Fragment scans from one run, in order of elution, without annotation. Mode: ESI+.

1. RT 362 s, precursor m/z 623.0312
m/z 123.9965 intensiteit 4
m/z 125.9905 intensiteit 6
m/z 165.0831 intensiteit 4
m/z 204.9709 intensiteit 5
m/z 212.9157 intensiteit 4
m/z 274.9247 intensiteit 4
m/z 287.9527 intensiteit 6
m/z 289.9445 intensiteit 8
m/z 290.9300 intensiteit 6
m/z 291.9423 intensiteit 4
m/z 292.9263 intensiteit 5
m/z 329.9564 intensiteit 4
m/z 331.9588 intensiteit 10
m/z 349.9493 intensiteit 4
m/z 351.9576 intensiteit 9
m/z 352.9515 intensiteit 5
m/z 353.9483 intensiteit 7
m/z 373.9655 intensiteit 5
m/z 391.9703 intensiteit 5
m/z 393.9737 intensiteit 22
m/z 395.9670 intensiteit 7
m/z 411.9805 intensiteit 4
m/z 413.9749 intensiteit 14
m/z 415.9749 intensiteit 19
m/z 455.9890 intensiteit 25
m/z 457.9861 intensiteit 5
m/z 475.9909 intensiteit 25
m/z 477.9226 intensiteit 5
m/z 477.9895 intensiteit 49
m/z 478.9851 intensiteit 6
m/z 540.0075 intensiteit 100
m/z 541.0021 intensiteit 15
m/z 557.9240 intensiteit 4
m/z 558.0131 intensiteit 30
m/z 559.0224 intensiteit 4
m/z 623.0291 intensiteit 88

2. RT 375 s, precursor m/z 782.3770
m/z 141.0214 intensiteit 2
m/z 146.9847 intensiteit 3
m/z 184.0733 intensiteit 23
m/z 210.0310 intensiteit 4
m/z 211.0411 intensiteit 3
m/z 247.1931 intensiteit 2
m/z 780.3548 intensiteit 2
m/z 782.3712 intensiteit 100

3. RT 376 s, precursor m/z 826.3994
m/z 152.0475 intensiteit 4
m/z 184.0751 intensiteit 3
m/z 210.0186 intensiteit 4
m/z 210.0437 intensiteit 4
m/z 247.1730 intensiteit 4
m/z 265.2811 intensiteit 3
m/z 323.1711 intensiteit 3
m/z 369.1931 intensiteit 4
m/z 626.1299 intensiteit 4
m/z 715.2609 intensiteit 3
m/z 823.4575 intensiteit 3
m/z 826.4038 intensiteit 100

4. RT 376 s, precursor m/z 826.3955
m/z 120.0850 intensiteit 3
m/z 138.0149 intensiteit 3
m/z 165.0901 intensiteit 4
m/z 180.0281 intensiteit 3
m/z 187.0840 intensiteit 3
m/z 207.1456 intensiteit 3
m/z 210.0433 intensiteit 12
m/z 226.1241 intensiteit 2
m/z 369.2132 intensiteit 3
m/z 404.2428 intensiteit 3
m/z 562.2488 intensiteit 2
m/z 684.9780 intensiteit 3
m/z 747.0063 intensiteit 3
m/z 776.3363 intensiteit 3
m/z 826.4020 intensiteit 100

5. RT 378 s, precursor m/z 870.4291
m/z 173.1073 intensiteit 3
m/z 209.9676 intensiteit 4
m/z 210.0420 intensiteit 10
m/z 254.0677 intensiteit 3
m/z 270.9749 intensiteit 4
m/z 433.2798 intensiteit 3
m/z 694.3624 intensiteit 3
m/z 868.4008 intensiteit 3
m/z 870.4252 intensiteit 100

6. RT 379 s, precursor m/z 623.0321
m/z 245.9330 intensiteit 3
m/z 247.9312 intensiteit 3
m/z 267.9437 intensiteit 4
m/z 269.9369 intensiteit 7
m/z 287.9498 intensiteit 3
m/z 289.9413 intensiteit 8
m/z 290.9252 intensiteit 4
m/z 291.9330 intensiteit 4
m/z 311.9404 intensiteit 5
m/z 329.9521 intensiteit 4
m/z 331.9525 intensiteit 12
m/z 349.9558 intensiteit 4
m/z 351.9554 intensiteit 10
m/z 352.9409 intensiteit 4
m/z 353.9450 intensiteit 6
m/z 373.9650 intensiteit 6
m/z 391.9792 intensiteit 4
m/z 393.9708 intensiteit 25
m/z 395.9679 intensiteit 4
m/z 411.9787 intensiteit 6
m/z 413.9738 intensiteit 13
m/z 415.9750 intensiteit 16
m/z 416.9552 intensiteit 3
m/z 455.9862 intensiteit 19
m/z 457.9884 intensiteit 6
m/z 475.9937 intensiteit 22
m/z 476.9973 intensiteit 3
m/z 477.9883 intensiteit 38
m/z 478.9766 intensiteit 7
m/z 496.0013 intensiteit 4
m/z 540.0065 intensiteit 100
m/z 541.0045 intensiteit 12
m/z 557.9371 intensiteit 4
m/z 558.0132 intensiteit 34
m/z 559.0164 intensiteit 5
m/z 623.0309 intensiteit 91

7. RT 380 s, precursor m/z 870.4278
m/z 115.0764 intensiteit 4
m/z 152.0348 intensiteit 6
m/z 165.0925 intensiteit 4
m/z 184.0773 intensiteit 3
m/z 210.0416 intensiteit 27
m/z 247.1971 intensiteit 5
m/z 282.2808 intensiteit 5
m/z 291.2332 intensiteit 5
m/z 301.1229 intensiteit 5
m/z 342.1165 intensiteit 6
m/z 526.2943 intensiteit 4
m/z 586.3488 intensiteit 4
m/z 808.2064 intensiteit 3
m/z 850.4153 intensiteit 5
m/z 851.4810 intensiteit 5
m/z 870.4283 intensiteit 100

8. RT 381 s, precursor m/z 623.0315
m/z 125.9903 intensiteit 4
m/z 204.9773 intensiteit 7
m/z 245.9383 intensiteit 4
m/z 247.9336 intensiteit 4
m/z 269.9387 intensiteit 7
m/z 287.9471 intensiteit 6
m/z 288.9307 intensiteit 4
m/z 289.9427 intensiteit 7
m/z 290.9284 intensiteit 5
m/z 291.9405 intensiteit 3
m/z 311.9430 intensiteit 6
m/z 329.9544 intensiteit 5
m/z 331.9521 intensiteit 14
m/z 333.9444 intensiteit 11
m/z 349.9565 intensiteit 3
m/z 351.9584 intensiteit 8
m/z 353.9583 intensiteit 5
m/z 373.9573 intensiteit 6
m/z 393.9694 intensiteit 23
m/z 395.9673 intensiteit 5
m/z 413.9715 intensiteit 16
m/z 414.9675 intensiteit 4
m/z 415.9157 intensiteit 4
m/z 415.9670 intensiteit 12
m/z 455.9880 intensiteit 21
m/z 457.9861 intensiteit 5
m/z 475.9895 intensiteit 24
m/z 477.9920 intensiteit 45
m/z 478.9947 intensiteit 4
m/z 539.8298 intensiteit 4
m/z 540.0062 intensiteit 95
m/z 541.0048 intensiteit 13
m/z 558.0173 intensiteit 38
m/z 559.0240 intensiteit 4
m/z 602.0240 intensiteit 4
m/z 623.0331 intensiteit 100

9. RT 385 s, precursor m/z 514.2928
m/z 103.0370 intensiteit 19
m/z 121.0626 intensiteit 17
m/z 126.0191 intensiteit 6
m/z 133.0807 intensiteit 8
m/z 147.0593 intensiteit 6
m/z 147.1161 intensiteit 6
m/z 173.0771 intensiteit 6
m/z 184.8926 intensiteit 5
m/z 203.1353 intensiteit 6
m/z 207.1215 intensiteit 7
m/z 208.0557 intensiteit 8
m/z 210.0414 intensiteit 8
m/z 227.1248 intensiteit 7
m/z 245.1863 intensiteit 5
m/z 248.1964 intensiteit 6
m/z 319.2540 intensiteit 6
m/z 337.2287 intensiteit 6
m/z 341.1917 intensiteit 6
m/z 359.2143 intensiteit 6
m/z 363.1709 intensiteit 6
m/z 403.2943 intensiteit 6
m/z 407.2021 intensiteit 7
m/z 432.4660 intensiteit 5
m/z 451.2324 intensiteit 14
m/z 452.2391 intensiteit 5
m/z 462.2009 intensiteit 6
m/z 462.2627 intensiteit 14
m/z 471.2303 intensiteit 5
m/z 495.2417 intensiteit 6
m/z 512.3325 intensiteit 7
m/z 514.2905 intensiteit 100

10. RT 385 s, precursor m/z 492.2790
m/z 103.0369 intensiteit 12
m/z 121.0636 intensiteit 11
m/z 147.0657 intensiteit 9
m/z 149.0965 intensiteit 5
m/z 165.0915 intensiteit 6
m/z 185.0536 intensiteit 5
m/z 213.1238 intensiteit 5
m/z 235.1180 intensiteit 10
m/z 247.2048 intensiteit 13
m/z 248.2103 intensiteit 7
m/z 291.2303 intensiteit 18
m/z 292.2339 intensiteit 6
m/z 305.1445 intensiteit 7
m/z 407.1696 intensiteit 5
m/z 407.2146 intensiteit 6
m/z 419.2426 intensiteit 6
m/z 449.2016 intensiteit 5
m/z 451.1524 intensiteit 5
m/z 451.2296 intensiteit 12
m/z 489.2738 intensiteit 5
m/z 490.7235 intensiteit 5
m/z 492.2809 intensiteit 100

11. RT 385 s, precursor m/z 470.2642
m/z 103.0361 intensiteit 28
m/z 121.0640 intensiteit 26
m/z 124.1156 intensiteit 8
m/z 131.0738 intensiteit 7
m/z 133.0882 intensiteit 14
m/z 134.9999 intensiteit 10
m/z 136.0570 intensiteit 7
m/z 165.0832 intensiteit 12
m/z 181.0546 intensiteit 8
m/z 185.0489 intensiteit 10
m/z 189.0957 intensiteit 8
m/z 199.0882 intensiteit 7
m/z 245.0183 intensiteit 8
m/z 247.1776 intensiteit 12
m/z 247.2075 intensiteit 7
m/z 292.1908 intensiteit 8
m/z 317.1741 intensiteit 11
m/z 351.2775 intensiteit 8
m/z 405.1702 intensiteit 9
m/z 407.1566 intensiteit 11
m/z 407.2018 intensiteit 21
m/z 419.2768 intensiteit 8
m/z 451.1846 intensiteit 11
m/z 451.2345 intensiteit 10
m/z 470.2642 intensiteit 100

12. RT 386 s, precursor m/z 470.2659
m/z 103.0384 intensiteit 12
m/z 121.0632 intensiteit 12
m/z 122.0674 intensiteit 10
m/z 147.0659 intensiteit 11
m/z 165.0885 intensiteit 11
m/z 178.1212 intensiteit 9
m/z 195.1065 intensiteit 7
m/z 210.1010 intensiteit 8
m/z 247.2041 intensiteit 24
m/z 253.1946 intensiteit 11
m/z 257.1154 intensiteit 7
m/z 271.1467 intensiteit 10
m/z 275.0778 intensiteit 7
m/z 291.2362 intensiteit 12
m/z 352.3188 intensiteit 7
m/z 403.2131 intensiteit 8
m/z 407.2029 intensiteit 15
m/z 407.6931 intensiteit 7
m/z 408.2305 intensiteit 7
m/z 429.3534 intensiteit 8
m/z 451.1488 intensiteit 8
m/z 470.2647 intensiteit 100

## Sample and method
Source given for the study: animalia
Mass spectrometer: maXis
Preparation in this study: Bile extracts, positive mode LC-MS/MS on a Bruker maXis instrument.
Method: positive mode LC-MS/MS, maXis
Material: bile
Dataset: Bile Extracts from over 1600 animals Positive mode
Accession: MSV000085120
